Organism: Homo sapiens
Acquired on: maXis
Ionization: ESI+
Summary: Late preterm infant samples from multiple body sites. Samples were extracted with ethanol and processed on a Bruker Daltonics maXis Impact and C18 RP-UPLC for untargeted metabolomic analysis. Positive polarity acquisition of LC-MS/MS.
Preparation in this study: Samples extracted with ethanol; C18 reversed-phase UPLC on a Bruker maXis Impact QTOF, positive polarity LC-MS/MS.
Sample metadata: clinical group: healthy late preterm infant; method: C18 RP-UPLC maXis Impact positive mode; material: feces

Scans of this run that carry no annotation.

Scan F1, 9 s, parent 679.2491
major (50-100%)	365.1356; 337.1045
moderate (10-50%)	366.1397; 338.1062
minor (0-10%)	391.0796; 367.1395; 339.1081

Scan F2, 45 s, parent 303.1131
major (50-100%)	205.0393; 187.0287
moderate (10-50%)	209.0693; 169.0191; 157.0844; 123.1146; 115.0059; 105.0349; 102.0918
minor (0-10%)	303.1127; 223.0518; 163.0308; 159.0345; 133.0170

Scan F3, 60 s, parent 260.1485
major (50-100%)	171.0879
moderate (10-50%)	235.0872; 217.0764; 199.0667; 180.0923; 162.0830; 144.0625; 127.0531; 125.0968; 118.0483
minor (0-10%)	191.0606; 151.0709; 143.1077; 109.0423

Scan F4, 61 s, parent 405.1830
major (50-100%)	245.0714; 217.0762
moderate (10-50%)	263.0817; 235.0859; 227.0601; 218.0784; 199.0659
minor (0-10%)	341.1645; 264.0868; 246.0735; 236.0941; 200.0695; 181.0553; 105.0330

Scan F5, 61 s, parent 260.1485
major (50-100%)	217.0757; 180.0921; 171.0874
moderate (10-50%)	235.0900; 199.0667; 144.0626; 143.1089; 127.0528; 125.0972; 118.0483
minor (0-10%)	215.0258; 191.0632; 173.0508; 135.0558

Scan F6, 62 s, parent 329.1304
major (50-100%)	149.0610
moderate (10-50%)	205.0405; 105.0340
minor (0-10%)	217.0756; 215.0300; 199.0657; 187.0284; 177.0444; 169.0206; 161.0492; 151.0770; 150.0651; 143.0361

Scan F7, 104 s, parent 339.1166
major (50-100%)	337.1099
moderate (10-50%)	163.0771; 105.0350
minor (0-10%)	271.0763; 267.0543; 215.0256; 209.0332; 197.0149

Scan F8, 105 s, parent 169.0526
major (50-100%)	111.0091
moderate (10-50%)	141.0570; 126.0335
minor (0-10%)	154.0275; 142.0641; 127.0367; 124.0163; 113.0163; 112.0135; 111.0453; 96.0194; 84.9612; 81.0371; 69.0005

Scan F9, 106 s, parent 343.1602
major (50-100%)	163.0780; 105.0355
moderate (10-50%)	181.0526; 164.0796
minor (0-10%)	215.0247; 149.0624; 106.0396

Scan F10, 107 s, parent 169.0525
major (50-100%)	111.0097
moderate (10-50%)	141.0564; 126.0335; 68.9997
minor (0-10%)	154.0307; 124.0176; 112.0136; 109.0672; 109.0285; 98.0398; 84.9613; 81.0340

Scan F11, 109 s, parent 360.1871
major (50-100%)	163.0787; 105.0354
moderate (10-50%)	181.0519
minor (0-10%)	282.0863; 267.0562; 215.0258; 191.0271; 164.0822; 153.0580; 149.0634

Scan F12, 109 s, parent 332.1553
major (50-100%)	149.0624
moderate (10-50%)	150.0647; 105.0355

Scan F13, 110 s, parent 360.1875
major (50-100%)	163.0786; 105.0350
moderate (10-50%)	181.0506
minor (0-10%)	219.0631; 164.0828; 106.0373

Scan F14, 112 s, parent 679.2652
major (50-100%)	365.1427; 337.1111
moderate (10-50%)	366.1459
minor (0-10%)	391.0963; 339.1164; 338.1146

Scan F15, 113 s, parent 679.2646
major (50-100%)	365.1435; 337.1105
moderate (10-50%)	366.1476
minor (0-10%)	467.1998; 391.0950; 367.1461; 338.1130

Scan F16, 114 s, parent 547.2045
major (50-100%)	337.1114
moderate (10-50%)	338.1137; 233.0845
minor (0-10%)	339.1180; 234.0848

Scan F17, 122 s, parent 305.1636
major (50-100%)	305.1632
moderate (10-50%)	137.0622
minor (0-10%)	217.0415; 215.0267; 213.0944; 209.0620; 181.0649; 153.0724; 149.0655; 138.0667; 122.0412; 105.0357; 95.0473

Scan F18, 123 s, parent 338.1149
major (50-100%)	338.1137; 105.0358
moderate (10-50%)	267.0590; 215.0251; 209.0334; 149.0636

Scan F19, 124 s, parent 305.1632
major (50-100%)	305.1631
moderate (10-50%)	137.0620
minor (0-10%)	267.0565; 215.0286; 213.0948; 181.0714; 155.0391; 150.9839; 149.0171; 138.0631; 123.0447; 122.0374; 105.0361

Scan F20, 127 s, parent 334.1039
major (50-100%)	149.0626
moderate (10-50%)	150.0665; 105.0359
minor (0-10%)	215.0284

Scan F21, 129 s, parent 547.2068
major (50-100%)	337.1120
moderate (10-50%)	338.1163; 233.0833
minor (0-10%)	303.0921; 234.0886

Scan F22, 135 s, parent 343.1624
major (50-100%)	185.0855; 163.0790; 153.0581; 105.0359
moderate (10-50%)	154.0664; 125.0632; 106.0396
minor (0-10%)	215.0242; 197.0202; 170.0599; 164.0831; 155.0397; 149.0626; 110.0406

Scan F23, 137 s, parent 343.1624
major (50-100%)	185.0856; 163.0793; 105.0360
moderate (10-50%)	154.0674; 153.0581; 125.0632; 106.0401
minor (0-10%)	211.1512; 181.0533; 170.0623; 164.0828; 155.0753; 149.0631

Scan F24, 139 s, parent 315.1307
major (50-100%)	149.0632
moderate (10-50%)	105.0359; 102.0940
minor (0-10%)	150.0675; 123.1206

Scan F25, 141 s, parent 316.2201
major (50-100%)	149.0634
moderate (10-50%)	150.0670; 105.0362; 102.0939
minor (0-10%)	316.2202; 123.1191; 115.0423; 106.0395

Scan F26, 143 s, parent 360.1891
major (50-100%)	163.0789; 105.0362
moderate (10-50%)	167.0738; 164.0807
minor (0-10%)	285.0738; 219.0630; 181.0573; 156.0852; 149.0627; 106.0419; 87.0483

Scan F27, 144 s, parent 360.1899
major (50-100%)	163.0789; 105.0364
moderate (10-50%)	181.0552; 167.0756
minor (0-10%)	215.0266; 164.0846; 87.0474

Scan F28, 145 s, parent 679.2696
major (50-100%)	365.1455; 337.1136
moderate (10-50%)	366.1499; 338.1168
minor (0-10%)	391.0985; 367.1520

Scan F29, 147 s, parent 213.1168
major (50-100%)	105.0370
moderate (10-50%)	167.0753; 149.0643; 107.0513; 106.0415; 95.0518
minor (0-10%)	154.0670; 150.0684; 135.0839; 123.0480; 103.0561; 96.0550; 84.9620; 79.0569

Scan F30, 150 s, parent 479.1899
major (50-100%)	251.1315; 209.0859; 197.0868; 194.0629; 185.0861
moderate (10-50%)	281.1089; 263.0987; 251.0990; 235.1017; 227.0970; 195.0683; 182.0612; 178.0670; 167.0750

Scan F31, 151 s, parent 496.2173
major (50-100%)	185.0858
moderate (10-50%)	186.0893; 153.0588
minor (0-10%)	281.1110; 259.0741; 251.1329; 227.0969; 209.0860; 197.0857; 194.0635; 170.0610; 167.0742; 154.0658; 115.0425

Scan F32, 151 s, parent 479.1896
major (50-100%)	251.1325; 209.0868; 197.0853; 185.0861
moderate (10-50%)	281.1114; 263.0988; 251.1009; 227.0983; 223.1028; 194.0623; 182.0634; 178.0684; 167.0746; 153.0583

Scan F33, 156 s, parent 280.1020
major (50-100%)	204.0495; 124.0904; 108.0475
moderate (10-50%)	213.1195; 186.0384; 156.0158; 92.0523
minor (0-10%)	205.0518; 125.0929; 122.0750; 110.0630; 109.0511; 95.0633; 93.0574

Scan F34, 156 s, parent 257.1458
major (50-100%)	137.0640
moderate (10-50%)	133.0679; 105.0727
minor (0-10%)	237.1642; 219.1538; 191.1594; 165.0961; 163.0808; 138.0687; 122.0404; 107.0858; 107.0521; 105.0372; 79.0578

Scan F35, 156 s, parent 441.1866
major (50-100%)	441.1863
moderate (10-50%)	233.0856
minor (0-10%)	279.1291; 279.1035; 259.0892; 251.1329; 238.0869; 213.1304; 204.0785; 204.0508; 185.0468; 149.0655; 137.0617; 105.0365

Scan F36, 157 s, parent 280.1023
major (50-100%)	204.0497; 124.0905; 108.0476
moderate (10-50%)	213.1196; 186.0385; 156.0160; 92.0524
minor (0-10%)	205.0523; 125.0930; 125.0759; 122.0747; 110.0632; 109.0511; 95.0632

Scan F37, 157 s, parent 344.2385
major (50-100%)	163.0802; 133.0895; 105.0368; 89.0629
moderate (10-50%)	327.2116; 177.1163
minor (0-10%)	279.0982; 221.1429; 211.1507; 185.0846; 164.0842; 153.0611; 134.0918; 106.0392

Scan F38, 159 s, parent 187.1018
major (50-100%)	123.0835; 95.0887
moderate (10-50%)	105.0719; 105.0472; 81.0721; 79.0574
minor (0-10%)	180.0509; 109.0680; 96.0900; 95.0539; 93.0730; 91.0567; 81.0520; 67.0570

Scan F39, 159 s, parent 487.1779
major (50-100%)	301.0817
moderate (10-50%)	302.0847; 209.0843
minor (0-10%)	303.0778; 243.0569; 226.0306; 210.0871; 207.1048

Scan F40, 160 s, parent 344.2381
major (50-100%)	163.0803; 105.0368
moderate (10-50%)	164.0815
minor (0-10%)	261.0775; 217.0834; 185.0865; 165.0902; 153.0562; 133.0887; 106.0414; 89.0616

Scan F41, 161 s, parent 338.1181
major (50-100%)	338.1185
moderate (10-50%)	261.0702; 217.0772; 215.0670; 215.0283; 160.9992; 149.0630; 105.0361

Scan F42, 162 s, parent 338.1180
major (50-100%)	338.1181; 105.0368
moderate (10-50%)	267.0670; 215.0312; 150.9927; 149.0662

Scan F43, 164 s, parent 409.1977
major (50-100%)	409.1985
moderate (10-50%)	391.2053
minor (0-10%)	393.2090; 392.2098; 268.0881; 237.0998; 233.0800; 217.0795; 207.1440; 203.0603; 124.0441; 109.0316; 106.0323; 105.0366

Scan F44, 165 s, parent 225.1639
major (50-100%)	207.1559
moderate (10-50%)	225.1656; 179.1601; 109.0791; 96.0710
minor (0-10%)	208.1593; 180.1637; 165.1441; 136.1047; 123.0940; 110.0865; 105.0353; 95.0633

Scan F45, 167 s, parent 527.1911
major (50-100%)	527.1901
moderate (10-50%)	337.1161; 329.0934; 283.1607; 211.1501; 149.0641
minor (0-10%)	467.1675; 465.1874; 338.1220; 281.1420; 267.1217; 267.0609; 265.1515; 167.0785

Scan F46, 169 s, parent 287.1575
major (50-100%)	167.0759
moderate (10-50%)	195.1075; 172.0661; 168.0793; 163.0806; 135.0843; 107.0534
minor (0-10%)	180.0822; 165.0611; 154.0655; 153.0591; 144.0695; 105.0729; 105.0367

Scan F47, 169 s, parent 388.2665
major (50-100%)	133.0898; 89.0623
moderate (10-50%)	371.2400; 177.1179
minor (0-10%)	372.2408; 327.2091; 283.1802; 233.0878; 205.0983; 178.1196; 149.1048; 134.0925; 107.0747; 95.0880

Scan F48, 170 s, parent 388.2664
major (50-100%)	133.0897; 89.0620
moderate (10-50%)	177.1173
minor (0-10%)	371.2466; 283.1797; 239.1550; 233.0814; 221.1429; 134.0939; 131.0725; 107.0751; 105.0368; 90.0662; 87.0460

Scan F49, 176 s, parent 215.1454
major (50-100%)	154.1279
moderate (10-50%)	137.1003; 109.1040; 95.0879
minor (0-10%)	172.1397; 155.1291; 136.1180; 119.0880; 110.1007; 107.0533; 93.0726; 91.0575; 81.0731; 79.0587

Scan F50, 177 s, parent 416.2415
major (50-100%)	216.1302
moderate (10-50%)	416.2410; 217.1335; 202.1137; 159.0696; 123.1203; 115.0425
minor (0-10%)	242.1473; 203.1172; 149.0660; 145.0548; 124.1239; 102.0943; 99.0473

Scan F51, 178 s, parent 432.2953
major (50-100%)	133.0904; 89.0632
moderate (10-50%)	415.2682; 177.1182
minor (0-10%)	371.2404; 249.0722; 231.0629; 221.1473; 195.1272; 178.1208; 134.0919; 105.0374; 90.0650; 87.0459

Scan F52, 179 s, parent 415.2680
major (50-100%)	202.1139; 133.0907; 89.0627
moderate (10-50%)	249.0736; 239.1350; 231.0628; 216.1315; 203.1162; 177.1166; 159.0702; 145.0537; 123.1207; 115.0432
minor (0-10%)	413.2254

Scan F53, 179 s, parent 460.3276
major (50-100%)	305.1010; 249.0733
moderate (10-50%)	458.2011; 287.0891; 247.0933; 231.0612; 133.0903
minor (0-10%)	440.1895; 306.1056; 251.0985; 229.0858; 213.0498; 177.1167; 89.0637

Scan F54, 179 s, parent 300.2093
major (50-100%)	231.0617; 202.1141; 145.0540; 123.1214; 102.0948
moderate (10-50%)	249.0739; 216.1288; 213.0507; 203.1170; 193.1440; 159.0719; 115.0417; 99.0471; 81.0730

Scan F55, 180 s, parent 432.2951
major (50-100%)	133.0903; 89.0631
moderate (10-50%)	415.2682; 249.0684; 231.0621; 225.1171; 213.0494; 177.1176; 134.0960
minor (0-10%)	261.1180; 233.0871; 149.0668; 105.0381; 90.0681

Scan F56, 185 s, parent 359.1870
major (50-100%)	235.0919; 217.0823; 163.0809; 105.0377
moderate (10-50%)	233.0789; 218.0838; 215.0664; 199.0698; 181.0606
minor (0-10%)	253.1027; 236.0987; 215.0356; 149.0681; 106.0376

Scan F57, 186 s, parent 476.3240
major (50-100%)	133.0906; 89.0634
moderate (10-50%)	459.2977; 267.1644; 216.1314; 177.1185
minor (0-10%)	460.3014; 265.1516; 229.1051; 221.1453; 184.0824; 159.0713; 134.0933; 87.0464

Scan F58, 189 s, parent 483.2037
major (50-100%)	481.2801
moderate (10-50%)	205.0914
minor (0-10%)	281.1433; 267.1673; 265.1521; 257.1276; 239.1390; 219.1095; 207.1093; 206.0970; 187.0824; 181.0550; 175.0820; 151.0448

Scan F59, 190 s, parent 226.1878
major (50-100%)	98.0638
moderate (10-50%)	226.1869; 215.0283; 203.0352; 165.0598; 149.1006; 149.0642; 123.0844; 121.0330; 116.0742; 105.0386; 95.0886; 95.0537; 87.0473

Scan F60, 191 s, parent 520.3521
major (50-100%)	133.0905; 89.0633
moderate (10-50%)	517.2426; 503.3234; 337.1180; 281.1452; 267.1665; 177.1189
minor (0-10%)	504.3327; 291.1295; 279.1275; 221.1459; 178.1228; 134.0925

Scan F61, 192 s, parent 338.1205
major (50-100%)	338.1237; 235.0950; 105.0375
moderate (10-50%)	295.0938; 285.0803; 234.0876; 233.0819; 215.0336; 197.0170; 154.0591; 149.0996; 145.1043; 139.0592; 135.0883

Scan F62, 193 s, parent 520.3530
major (50-100%)	133.0910; 89.0634
moderate (10-50%)	503.3287; 337.1149; 177.1186
minor (0-10%)	517.2496; 295.1656; 291.1303; 268.0924; 265.1513; 221.1485; 178.1208; 131.0761; 87.0476

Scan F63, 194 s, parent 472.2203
major (50-100%)	472.2176
moderate (10-50%)	455.2134; 454.2082
minor (0-10%)	456.2067; 426.2074; 408.2571; 390.2423; 265.1151; 261.1186; 233.0866; 181.0552; 171.0973; 158.0888; 149.0672

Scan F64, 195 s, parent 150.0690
major (50-100%)	105.0386
moderate (10-50%)	95.0539; 77.0415
minor (0-10%)	106.0406; 78.0471

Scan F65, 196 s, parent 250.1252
major (50-100%)	204.0851; 170.0794; 159.0869; 129.0747
moderate (10-50%)	203.0773; 187.0821; 171.0871; 161.0667; 157.0699; 145.0704; 144.0629; 141.0748; 131.0908; 128.0670

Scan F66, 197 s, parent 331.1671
major (50-100%)	149.0653
moderate (10-50%)	137.0650; 105.0373
minor (0-10%)	253.1334; 253.0957; 227.1153; 225.0987; 221.1062; 221.0676; 195.0873; 157.0704; 151.0811; 150.0691; 129.0747

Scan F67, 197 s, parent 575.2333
major (50-100%)	575.2322
moderate (10-50%)	365.1503; 337.1188; 261.1189; 249.1215
minor (0-10%)	572.3421; 495.1776; 366.1533; 338.1215; 265.1517; 250.1250; 181.0573; 167.0757; 149.0626

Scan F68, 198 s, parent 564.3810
major (50-100%)	133.0909; 89.0632
moderate (10-50%)	547.3537; 337.1173; 177.1185
minor (0-10%)	564.3826; 548.3583; 365.1499; 323.1585; 307.1670; 221.1469; 134.0943; 90.0658; 87.0479

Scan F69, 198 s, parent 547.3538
major (50-100%)	337.1186; 133.0912
moderate (10-50%)	545.2191; 338.1198; 307.1643; 233.0888; 181.0568; 177.1195; 89.0635
minor (0-10%)	339.1230; 285.1421; 249.1204; 134.0945; 87.0466

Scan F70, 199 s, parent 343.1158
major (50-100%)	181.0562; 163.0811; 105.0377
moderate (10-50%)	341.2057; 140.0521
minor (0-10%)	267.1651; 225.1191; 182.0577; 171.0665; 167.0779; 164.0847; 155.0730; 135.0859; 130.1278

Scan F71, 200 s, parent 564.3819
major (50-100%)	267.1667; 133.0921
moderate (10-50%)	547.3577; 337.1184; 323.1578; 321.1434; 319.1154; 317.0813; 307.1649; 301.1444; 249.1214; 181.0573; 177.1198; 89.0625

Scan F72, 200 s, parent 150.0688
major (50-100%)	105.0397
moderate (10-50%)	106.0395; 95.0531; 77.0421
minor (0-10%)	105.0765

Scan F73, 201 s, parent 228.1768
major (50-100%)	151.1180; 123.0853; 109.1058
moderate (10-50%)	215.0292; 149.0652; 133.1062; 109.0690; 107.0884; 105.0743; 105.0388; 97.0682; 95.0898; 95.0528; 81.0736

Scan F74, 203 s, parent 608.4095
major (50-100%)	267.1671; 133.0911; 89.0639
moderate (10-50%)	591.3828; 365.1529; 268.1712; 177.1189
minor (0-10%)	608.4092; 592.3848; 265.1727; 221.1472; 134.0949; 131.0751; 87.0472

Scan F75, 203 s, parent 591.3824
major (50-100%)	133.0910; 89.0635
moderate (10-50%)	351.1909; 349.1729; 301.1436; 275.0997; 267.1676; 177.1188
minor (0-10%)	347.1613; 346.1346; 337.1187; 134.0960; 131.0749; 87.0484

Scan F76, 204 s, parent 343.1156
major (50-100%)	181.0575; 163.0823; 105.0377
moderate (10-50%)	299.1054; 137.0652
minor (0-10%)	281.0961; 182.0622; 171.0764; 164.0865; 153.0978; 153.0603; 149.0297; 140.0515; 109.0708

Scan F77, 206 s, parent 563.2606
major (50-100%)	319.1190
moderate (10-50%)	320.1226; 301.1080; 263.0904; 245.0804
minor (0-10%)	563.2596; 337.1197; 321.1273; 305.1477; 302.1120; 267.1668; 264.0948; 247.1046; 227.0688

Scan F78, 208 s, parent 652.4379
major (50-100%)	337.1175
moderate (10-50%)	338.1205; 177.1190; 133.0912; 89.0635
minor (0-10%)	652.4397; 636.4139; 635.4112; 367.2227; 339.1243; 307.1637; 221.1472; 178.1239; 87.0477

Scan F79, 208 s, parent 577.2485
major (50-100%)	577.2490
moderate (10-50%)	365.1490; 337.1189; 307.1624; 267.1682
minor (0-10%)	479.1837; 366.1552; 338.1230; 291.1320; 265.1525; 263.1346; 261.1209; 167.0756; 149.0657

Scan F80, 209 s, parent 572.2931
major (50-100%)	167.0767
moderate (10-50%)	405.2072; 387.1974; 365.1506; 355.1689; 337.1187; 307.1630; 193.0937; 163.0814
minor (0-10%)	569.3298; 291.1325; 267.1689; 181.0918; 168.0813

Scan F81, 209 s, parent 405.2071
major (50-100%)	167.0761
moderate (10-50%)	403.2032; 163.0809
minor (0-10%)	319.1286; 233.0797; 193.0973; 187.0805; 179.1164; 179.0798; 168.0808; 161.0671; 149.0687; 135.0854; 105.0387

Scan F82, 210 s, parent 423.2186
major (50-100%)	167.0769
moderate (10-50%)	423.2132; 218.0986; 206.0959; 205.0947; 193.0938; 174.0715; 173.0673; 168.0817
minor (0-10%)	421.2016; 219.1063; 163.0847; 161.0653; 145.0707

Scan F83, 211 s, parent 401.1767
major (50-100%)	211.1028
moderate (10-50%)	383.1776; 315.0991; 247.1092; 217.0939; 167.0767
minor (0-10%)	355.1845; 337.1763; 330.1246; 263.0902; 249.1045; 245.0788; 229.0999; 212.1047

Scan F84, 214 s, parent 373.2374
major (50-100%)	211.1782; 193.1669; 135.1221; 109.1060
moderate (10-50%)	175.1547; 151.1544; 151.1185; 149.1370; 137.1019; 133.1069; 119.0904; 109.0693; 107.0901; 95.0891

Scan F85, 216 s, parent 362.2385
major (50-100%)	163.0819; 105.0379
moderate (10-50%)	164.0849; 137.0652; 133.0914; 107.0544; 106.0403; 89.0630
minor (0-10%)	215.0310; 189.1229; 165.0943; 134.0900; 127.0799; 102.0719

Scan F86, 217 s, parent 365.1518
major (50-100%)	365.1537; 363.2048; 345.1959
moderate (10-50%)	363.2523; 349.2134; 346.2003; 247.1095; 233.1004; 161.1069; 147.0866; 137.0667; 125.1027; 105.0376; 89.0655

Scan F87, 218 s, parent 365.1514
major (50-100%)	363.2074
moderate (10-50%)	365.1537; 346.2009; 345.1957; 233.1025
minor (0-10%)	363.1260; 349.2143; 347.1969; 289.1633; 247.1204; 220.0959; 219.0880; 167.0762; 105.0386

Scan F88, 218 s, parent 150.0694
major (50-100%)	105.0390
moderate (10-50%)	95.0532; 77.0422
minor (0-10%)	106.0432; 96.0545

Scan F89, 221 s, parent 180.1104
major (50-100%)	134.1021; 121.0945; 120.0859
moderate (10-50%)	178.1671; 162.0998; 147.0755; 135.1062; 119.0795; 118.0722; 117.0756; 106.0703; 94.0696; 93.0737; 91.0582

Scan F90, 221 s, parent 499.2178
major (50-100%)	499.2144; 285.0792; 267.0667
moderate (10-50%)	305.0434; 291.1349; 287.1280; 286.0834; 233.0863; 230.0802; 215.0336; 197.0222; 181.0558; 179.0099; 149.0653

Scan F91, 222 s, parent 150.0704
major (50-100%)	105.0400
moderate (10-50%)	95.0539; 77.0431
minor (0-10%)	106.0437; 96.0572
